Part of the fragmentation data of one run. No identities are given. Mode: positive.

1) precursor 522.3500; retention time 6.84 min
- Major (>50%): 184.0739
- Moderate (15-50%): 522.3472	186.0783	185.0776	104.1072
- Minor (<15%): 504.3373	339.2821	125.0003	106.1108	105.1103

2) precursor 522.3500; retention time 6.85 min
- Major (>50%): 504.3707
- Moderate (15-50%): 503.3831	184.0694
- Minor (<15%): 505.2390	502.3476	186.0412	185.0696

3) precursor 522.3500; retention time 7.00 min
- Major (>50%): 184.0738
- Moderate (15-50%): 522.3470	186.0782	185.0774	104.1071
- Minor (<15%): 504.3367	461.2050	339.2847	167.9796	105.1103

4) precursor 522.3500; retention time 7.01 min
- Major (>50%): 504.3598
- Moderate (15-50%): 184.0570
- Minor (<15%): 505.4228	503.4167	502.3911	461.1805	422.7957	422.1019	186.0594	185.0376

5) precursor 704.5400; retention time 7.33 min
- Major (>50%): 133.0863
- Moderate (15-50%): 177.1126	134.0896
- Minor (<15%): 505.3129	504.3114	221.1391	178.1160	175.0967	135.0905	131.0707

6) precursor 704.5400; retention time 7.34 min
- Major (>50%): 505.3043	504.3690
- Moderate (15-50%): 687.5579	686.5640	503.4481
- Minor (<15%): 685.4108	460.3327	415.2726	221.0905	177.1236

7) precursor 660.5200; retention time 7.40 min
- Major (>50%): 133.0863
- Moderate (15-50%): 178.1160	177.1127	134.0896
- Minor (<15%): 461.2869	460.2844	221.1384	179.1175	135.0906	90.0630

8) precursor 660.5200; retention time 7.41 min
- Major (>50%): 461.2703	460.3453
- Moderate (15-50%): 643.5186	642.4822	459.3604
- Minor (<15%): 416.3236	372.2540	354.2347	221.1194	177.1184

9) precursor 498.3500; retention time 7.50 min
- Major (>50%): 184.0739
- Moderate (15-50%): 498.3470	186.0782	185.0774	104.1071
- Minor (<15%): 480.3366	479.3334	314.2774	258.1110	105.1104

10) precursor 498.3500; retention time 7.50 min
- Major (>50%): 479.3696
- Moderate (15-50%): 184.1183
- Minor (<15%): 480.2610	186.0716	185.0757

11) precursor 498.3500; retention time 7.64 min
- Major (>50%): 184.0738
- Moderate (15-50%): 498.3472	186.0781	185.0775	104.1071
- Minor (<15%): 480.3367	479.3337	315.2819	314.2770	105.1103

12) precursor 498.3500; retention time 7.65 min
- Major (>50%): 480.3505	479.4097
- Moderate (15-50%): 184.0579
- Minor (<15%): 481.1473	478.5492	186.0966	185.0591	105.0889	104.1026

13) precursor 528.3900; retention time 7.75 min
- Major (>50%): 184.0738
- Moderate (15-50%): 528.3944	104.1071
- Minor (<15%): 510.3844	345.3282	258.1107	133.0864

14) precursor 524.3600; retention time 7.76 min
- Major (>50%): 506.3198	505.3642
- Moderate (15-50%): 184.0448
- Minor (<15%): 506.9892	504.5140	186.0766	185.0447

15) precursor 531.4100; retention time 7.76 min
- Major (>50%): 184.0740
- Moderate (15-50%): 185.0776	104.1072
- Minor (<15%): 513.3968	512.3944	453.3201	347.3387	186.0783	125.0003	105.1104

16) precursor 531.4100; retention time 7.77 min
- Major (>50%): 513.4034	512.4330
- Moderate (15-50%): 184.0424
- Minor (<15%): 511.5610	186.1238	185.0674

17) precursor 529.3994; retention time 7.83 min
- Major (>50%): 512.4618
- Moderate (15-50%): 511.5135	184.0574
- Minor (<15%): 513.4285	185.0740

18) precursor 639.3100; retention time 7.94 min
- Major (>50%): 583.2505
- Moderate (15-50%): 639.3131	582.2473	527.1877	526.1854
- Minor (<15%): 471.1237	395.0927	394.0906	393.0874	337.0249

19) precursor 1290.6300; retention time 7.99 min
- Major (>50%): 1273.3640	1272.2161
- Moderate (15-50%): 1189.9502	1146.5769	888.7678	885.5541	848.6762	763.7502	653.5128	476.4186

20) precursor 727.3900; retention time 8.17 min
- Major (>50%): 669.3334
- Moderate (15-50%): 727.3870	670.3383	613.2713
- Minor (<15%): 671.3421	614.2751	557.2084	370.1880	369.1838	133.0864

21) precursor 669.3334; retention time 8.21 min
- Major (>50%): 613.2712	557.2085	369.1836
- Moderate (15-50%): 669.3336	313.1209	181.0266
- Minor (<15%): 501.1451	383.1993	283.1104	245.0945

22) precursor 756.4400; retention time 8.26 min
- Major (>50%): 669.3326
- Moderate (15-50%): 613.2708	311.2953	133.0864
- Minor (<15%): 756.4343	557.2061	369.1832	184.0740	177.1115	123.0410

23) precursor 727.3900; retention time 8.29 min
- Major (>50%): 669.3333
- Moderate (15-50%): 727.3868	613.2712
- Minor (<15%): 557.2056	524.0065	369.1830	279.2927	271.0142	153.1601	135.1595

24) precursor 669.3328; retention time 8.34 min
- Major (>50%): 613.2705	557.2080	369.1833
- Moderate (15-50%): 669.3327	313.1206	181.0265
- Minor (<15%): 501.1457	383.1993	283.1102	245.0944

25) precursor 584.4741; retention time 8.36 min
- Major (>50%): 133.0863
- Moderate (15-50%): 177.1125	134.0896
- Minor (<15%): 554.8995	372.2327	371.2291	178.1155	131.0697	123.0423	90.0628

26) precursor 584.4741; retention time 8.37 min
- Major (>50%): 568.4702	372.2054	371.2686
- Moderate (15-50%): 567.5707
- Minor (<15%): 566.9319	353.1815	283.1545	265.1396	177.1018	133.0861

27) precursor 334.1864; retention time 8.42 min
- Major (>50%): 317.1343
- Moderate (15-50%): 316.2084	299.2442	171.1182	169.1546	157.1157	115.1046	113.0233	101.1178	97.0840

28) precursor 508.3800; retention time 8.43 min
- Major (>50%): 104.1025
- Moderate (15-50%): 490.4232
- Minor (<15%): 491.3318	489.4587	473.3536	472.3586	449.3207	448.4001	431.2962	184.0635

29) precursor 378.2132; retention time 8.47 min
- Major (>50%): 319.1950
- Minor (<15%): 337.2065	320.1963	318.2104	142.0992	133.0867	123.0803	115.0756	99.0439	97.0648

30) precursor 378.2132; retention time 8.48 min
- Major (>50%): 319.2082
- Moderate (15-50%): 151.1324
- Minor (<15%): 361.1449	360.2400	333.2181	320.0645	195.1371	157.1520	115.0751	99.0565

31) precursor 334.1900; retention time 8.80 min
- Major (>50%): 317.1602	316.2335
- Moderate (15-50%): 299.0813	215.1187	171.1398	169.1538	157.0736	115.1448	101.0709	97.0899

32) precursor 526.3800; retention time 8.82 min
- Major (>50%): 508.4302	184.0810
- Moderate (15-50%): 509.4190	507.4191	186.0725	185.0728
- Minor (<15%): 506.4501	327.1922	311.1776	283.3176

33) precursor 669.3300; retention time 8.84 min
- Major (>50%): 669.3333	613.2710	369.1836
- Moderate (15-50%): 557.2083
- Minor (<15%): 383.1996	339.1730	313.1209	283.1103	245.0945	181.0265

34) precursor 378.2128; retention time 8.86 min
- Major (>50%): 361.2465	360.3627
- Moderate (15-50%): 359.3063	343.2336	157.1246	123.1616	115.1360	113.0749	99.0647	97.1355

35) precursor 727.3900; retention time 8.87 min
- Major (>50%): 709.5117	669.4559	667.4335	597.3641
- Moderate (15-50%): 639.5175	629.2560	539.3865	483.2381	467.2713	351.1788

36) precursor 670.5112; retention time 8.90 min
- Major (>50%): 284.2673	283.2640
- Minor (<15%): 615.2773	614.2742	559.2140	558.2111	371.1901	370.1872	369.1835	133.0863

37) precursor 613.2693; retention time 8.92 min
- Major (>50%): 557.2081	313.1207
- Moderate (15-50%): 613.2706	369.1835
- Minor (<15%): 501.1450	283.1102	245.0945	227.0476	189.0317	181.0266

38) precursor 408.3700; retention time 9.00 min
- Major (>50%): 391.3579	209.1250
- Minor (<15%): 389.3371	376.3034	373.3196	372.4592	363.3040	348.2778	195.2282	97.0757

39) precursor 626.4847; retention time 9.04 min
- Major (>50%): 609.5010
- Moderate (15-50%): 283.3090
- Minor (<15%): 610.1771	608.8883	415.3313

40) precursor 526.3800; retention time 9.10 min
- Major (>50%): 507.4687
- Moderate (15-50%): 508.4235	184.0926
- Minor (<15%): 506.7411	186.0917	185.0677

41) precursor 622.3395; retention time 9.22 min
- Major (>50%): 562.3750
- Moderate (15-50%): 605.4865	563.3092
- Minor (<15%): 614.1454	613.1918	604.4921	603.4981	587.4714	506.4553	503.3993

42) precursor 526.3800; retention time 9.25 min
- Major (>50%): 508.4354
- Moderate (15-50%): 507.4645	184.0724
- Minor (<15%): 509.4286	506.4795	186.0961	185.0880

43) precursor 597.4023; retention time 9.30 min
- Major (>50%): 219.1612
- Moderate (15-50%): 580.4307
- Minor (<15%): 579.7095	578.6721	524.2643	219.7960	203.1900

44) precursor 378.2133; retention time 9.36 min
- Major (>50%): 361.3059	360.3214	157.1442	99.0450
- Moderate (15-50%): 343.2820	248.2058	141.0901	115.1521	113.1127	97.0909

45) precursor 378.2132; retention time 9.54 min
- Major (>50%): 361.1682	360.2657	157.1267	99.0976
- Moderate (15-50%): 343.1520	248.1754	141.0563	123.0542	115.0867	97.0684

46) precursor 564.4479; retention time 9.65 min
- Major (>50%): 547.4922
- Moderate (15-50%): 309.3343
- Minor (<15%): 546.8767	545.6630

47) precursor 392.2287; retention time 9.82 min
- Major (>50%): 375.1632	374.3145
- Moderate (15-50%): 357.2855	332.1677	280.1439	157.0701	149.0889	113.1451	99.0505	97.0952

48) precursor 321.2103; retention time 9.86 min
- Major (>50%): 303.1863
- Moderate (15-50%): 263.1665	261.1243	233.1274
- Minor (<15%): 304.1336	285.2040	279.2002	277.1731	275.3003	123.1077

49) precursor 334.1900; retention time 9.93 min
- Major (>50%): 317.2169
- Moderate (15-50%): 316.2706	171.1980	169.1537	149.0438	113.0234
- Minor (<15%): 299.1012	215.2316	157.0376	115.1312

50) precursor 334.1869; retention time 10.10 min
- Major (>50%): 317.1935	316.2519
- Moderate (15-50%): 299.2766	171.1789	169.2091	157.0901	149.0713	113.1280	101.1183	97.1328

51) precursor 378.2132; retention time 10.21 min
- Major (>50%): 361.2102	360.3065
- Moderate (15-50%): 343.1508	248.1651	157.1708	141.0342	123.1423	115.0464	113.1249	99.0376

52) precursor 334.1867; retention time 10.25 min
- Major (>50%): 317.1698	316.2770
- Moderate (15-50%): 299.0115	215.1756	203.8763	171.1857	169.0473	101.1117	99.1034	97.1208

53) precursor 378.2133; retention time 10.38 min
- Major (>50%): 361.1737	360.3208	165.1400	157.0454
- Moderate (15-50%): 318.2336	248.2102	141.0383	113.0977	101.0649	96.9900

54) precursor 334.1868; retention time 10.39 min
- Major (>50%): 317.1680
- Moderate (15-50%): 316.2341	215.1016	171.1711	169.1097	157.1402	115.0972	113.0662	101.1259	97.0866

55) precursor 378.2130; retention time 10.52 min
- Major (>50%): 361.2356	360.3158	165.1667
- Moderate (15-50%): 248.1279	157.0401	141.0951	115.0705	113.1144	99.0955	97.0380

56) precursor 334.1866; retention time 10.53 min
- Major (>50%): 317.1790	316.2743
- Moderate (15-50%): 299.1820	171.0034	169.0885	115.1374	113.0202	101.0721	99.0931	97.0476

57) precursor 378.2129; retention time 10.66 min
- Major (>50%): 361.2463	360.2673
- Moderate (15-50%): 343.1237	318.1871	248.0802	157.1128	141.1049	113.0149	99.0228	97.0731

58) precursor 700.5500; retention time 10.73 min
- Major (>50%): 313.3015	312.2985	311.2949
- Minor (<15%): 625.9333	535.6254	478.6626	184.0738	177.1123	134.0896	133.0865

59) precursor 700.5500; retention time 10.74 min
- Major (>50%): 683.6035	682.6486
- Moderate (15-50%): 312.3303	311.3442
- Minor (<15%): 444.4300	313.3411

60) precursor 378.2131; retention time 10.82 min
- Major (>50%): 361.2871	360.3215	113.1299	99.0929
- Moderate (15-50%): 248.1974	157.0110	141.1380	123.1235	115.0883	97.1300

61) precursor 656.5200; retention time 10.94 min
- Major (>50%): 313.3015	312.2984	311.2950
- Minor (<15%): 271.1891	178.1159	177.1127	171.0951	147.8471	134.0896	133.0862

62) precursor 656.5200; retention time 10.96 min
- Major (>50%): 639.5378
- Moderate (15-50%): 638.6959
- Minor (<15%): 656.5274	313.3154	312.3096	311.3245

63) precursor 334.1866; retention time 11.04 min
- Major (>50%): 317.2780
- Moderate (15-50%): 299.2593	215.2495	171.1551	169.2115	157.1804	115.1434	101.0844	99.0967	97.0934

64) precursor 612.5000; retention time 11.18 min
- Major (>50%): 313.3015	312.2985	311.2950
- Minor (<15%): 357.0696	355.0711	284.2672	283.2641	177.1128	134.0898	133.0861

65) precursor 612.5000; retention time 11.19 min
- Major (>50%): 595.5366
- Moderate (15-50%): 594.7703
- Minor (<15%): 612.4945	593.9041	313.3209	312.3127	311.3290

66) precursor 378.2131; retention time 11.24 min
- Major (>50%): 361.1842	360.2755	157.0528	115.1239	99.0354
- Moderate (15-50%): 248.1633	113.1467	111.0533	101.0924	97.1238

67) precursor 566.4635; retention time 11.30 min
- Major (>50%): 549.5142
- Moderate (15-50%): 548.8900
- Minor (<15%): 550.2809

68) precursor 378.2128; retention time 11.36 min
- Major (>50%): 361.2773	360.2613	157.0634
- Moderate (15-50%): 343.2066	318.1965	248.2277	115.0260	113.0836	99.0517	97.0557

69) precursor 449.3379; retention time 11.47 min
- Major (>50%): 449.3428	431.3734
- Moderate (15-50%): 389.1792
- Minor (<15%): 432.2570	413.3156	405.2796	387.3680	361.2603	335.1435	319.2174

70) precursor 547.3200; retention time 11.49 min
- Major (>50%): 529.5085
- Moderate (15-50%): 530.4772	528.7471	502.3751	501.4265	489.4493	487.3042	417.2582
- Minor (<15%): 512.4040	459.3849

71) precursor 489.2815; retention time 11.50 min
- Major (>50%): 471.3983	377.1194	317.0995
- Moderate (15-50%): 480.8046	472.3144	429.2617	401.2640	335.0659
- Minor (<15%): 470.4166	454.2941

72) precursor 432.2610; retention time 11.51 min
- Major (>50%): 416.2815	415.3841
- Moderate (15-50%): 373.2293
- Minor (<15%): 398.2919	389.3225	387.4123	375.2504	345.3116	320.9265	303.2451

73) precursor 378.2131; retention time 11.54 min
- Major (>50%): 361.2960	360.4296	157.1261	99.0392
- Moderate (15-50%): 343.2423	115.0379	113.1042	111.0651	101.0938	97.0532

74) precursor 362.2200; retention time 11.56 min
- Major (>50%): 345.1746
- Moderate (15-50%): 344.2633	99.0593
- Minor (<15%): 327.1854	302.1923	181.1598	157.1067	123.1186	111.1362	97.0823

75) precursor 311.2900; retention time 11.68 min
- Major (>50%): 293.1964
- Moderate (15-50%): 294.2894	275.2258	265.1964	251.1235	223.2044	181.1076	123.0654
- Minor (<15%): 253.1737	137.0546

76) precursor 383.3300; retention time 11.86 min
- Major (>50%): 365.2784
- Moderate (15-50%): 323.1866	295.1281	253.1579
- Minor (<15%): 347.2726	337.2516	309.2266	251.1314	137.0623	123.0794

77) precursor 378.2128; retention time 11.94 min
- Major (>50%): 361.2427	360.3009
- Moderate (15-50%): 359.4217	318.1861	248.1665	157.1349	115.1535	113.0567	99.0591	97.0197

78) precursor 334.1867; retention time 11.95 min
- Major (>50%): 317.2262	316.3658
- Moderate (15-50%): 171.1356	169.0767	149.1533	115.0897	111.0991	101.0980	99.0196	97.0127

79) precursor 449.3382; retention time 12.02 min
- Major (>50%): 449.3315	431.3914
- Moderate (15-50%): 389.1516
- Minor (<15%): 432.2659	413.2498	403.2831	391.2072	361.2235	335.1864	319.2877

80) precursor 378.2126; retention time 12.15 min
- Major (>50%): 361.1351	360.2424	99.0155
- Moderate (15-50%): 318.1009	248.1773	157.0787	115.0637	113.0523	101.0818	97.0559

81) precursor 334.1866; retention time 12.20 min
- Major (>50%): 317.1467	316.2438
- Moderate (15-50%): 215.1542	171.0139	169.1812	149.0738	115.1557	113.0667	101.0033	97.0966

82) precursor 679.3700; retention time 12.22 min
- Major (>50%): 662.4793	661.5190	549.3002
- Moderate (15-50%): 660.6703	621.3865	619.3492	591.2488	491.3682	479.1985	461.2482

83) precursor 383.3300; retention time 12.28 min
- Major (>50%): 365.2347
- Moderate (15-50%): 323.1267	295.1507	253.1365
- Minor (<15%): 347.2538	337.3265	325.2393	247.2607	137.0582	123.0600

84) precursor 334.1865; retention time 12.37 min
- Major (>50%): 317.1890	316.1907
- Moderate (15-50%): 299.2336	274.0314	171.1480	169.0731	115.1033	101.1330	97.1062
- Minor (<15%): 149.0683

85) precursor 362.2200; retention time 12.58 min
- Major (>50%): 345.1763
- Moderate (15-50%): 344.3567
- Minor (<15%): 327.1708	317.3464	305.2786	302.1970	157.0635	113.0476	99.0294	97.1123

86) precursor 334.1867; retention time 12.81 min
- Major (>50%): 317.2077	316.1458
- Moderate (15-50%): 299.2028	215.1302	171.0927	169.1435	156.9388	113.0739	99.0624	97.1087

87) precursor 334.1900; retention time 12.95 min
- Major (>50%): 317.2377	316.2823
- Moderate (15-50%): 215.0517	171.1778	169.0636	157.0281	115.0813	113.0626	99.1309	97.0749

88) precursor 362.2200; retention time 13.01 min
- Major (>50%): 345.1459
- Moderate (15-50%): 344.3113	157.0692	99.0281
- Minor (<15%): 343.3192	327.2090	123.1212	113.0956	101.1061	97.0939

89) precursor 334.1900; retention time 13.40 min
- Major (>50%): 317.1945
- Moderate (15-50%): 316.2493	299.1482	171.1269	169.1131	157.1239	113.0157	101.0639
- Minor (<15%): 149.1033	99.0956

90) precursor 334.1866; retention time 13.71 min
- Major (>50%): 317.2428	316.2011
- Moderate (15-50%): 299.1878	215.2449	171.1799	157.0879	149.1294	141.0633	101.0924	99.0859

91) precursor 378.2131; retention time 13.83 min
- Major (>50%): 378.2090	361.2368	360.2664
- Moderate (15-50%): 343.2004	248.2065	157.0468	115.1452	113.0932	99.0525	97.0797

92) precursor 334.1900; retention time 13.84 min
- Major (>50%): 317.2433	316.2650
- Moderate (15-50%): 299.2422	215.2167	171.1295	169.1360	157.1519	149.1046	113.1181	111.0861

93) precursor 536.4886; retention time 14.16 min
- Major (>50%): 519.3302	379.3145
- Moderate (15-50%): 239.1411
- Minor (<15%): 503.0859	477.1879	273.2554	221.0946	177.1183	141.1412	133.0380

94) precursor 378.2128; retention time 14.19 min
- Major (>50%): 378.2086	114.1236
- Moderate (15-50%): 361.1700	360.2642	157.0871	99.0766
- Minor (<15%): 318.1752	115.0603	113.0444	97.0635

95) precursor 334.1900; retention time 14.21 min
- Major (>50%): 317.1765	316.2987
- Moderate (15-50%): 299.1599	274.2315	215.2306	171.1728	169.1697	157.1184	115.0960	99.0706

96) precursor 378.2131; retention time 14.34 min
- Major (>50%): 361.3086	360.3227	114.1073	99.0951
- Moderate (15-50%): 248.2174	157.0905	123.1149	115.0884	113.0525	111.1295

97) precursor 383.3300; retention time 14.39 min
- Major (>50%): 383.3271
- Minor (<15%): 365.2559	347.3209	337.3108	323.2811	309.2607	295.1380	253.1118	247.2567	157.0510

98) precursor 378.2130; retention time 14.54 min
- Major (>50%): 361.2037	360.3362
- Moderate (15-50%): 248.2170	157.0626	141.0632	123.0836	115.1338	113.0569	111.1009	99.0326

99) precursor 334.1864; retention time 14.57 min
- Major (>50%): 317.2200	316.2592
- Moderate (15-50%): 299.2147	215.2313	171.1550	157.0528	113.0720	101.1156	99.1217	97.1047

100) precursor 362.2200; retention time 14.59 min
- Major (>50%): 345.0143
- Minor (<15%): 327.2799	302.1826	260.1937	157.1492	132.1505	113.0306	101.0798	99.0108	97.0516

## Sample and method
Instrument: LTQ Velos ETD
Study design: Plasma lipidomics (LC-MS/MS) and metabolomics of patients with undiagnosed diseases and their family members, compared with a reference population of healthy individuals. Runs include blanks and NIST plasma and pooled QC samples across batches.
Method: LC-MS/MS lipidomics, positive mode
Run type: pooled QC
Data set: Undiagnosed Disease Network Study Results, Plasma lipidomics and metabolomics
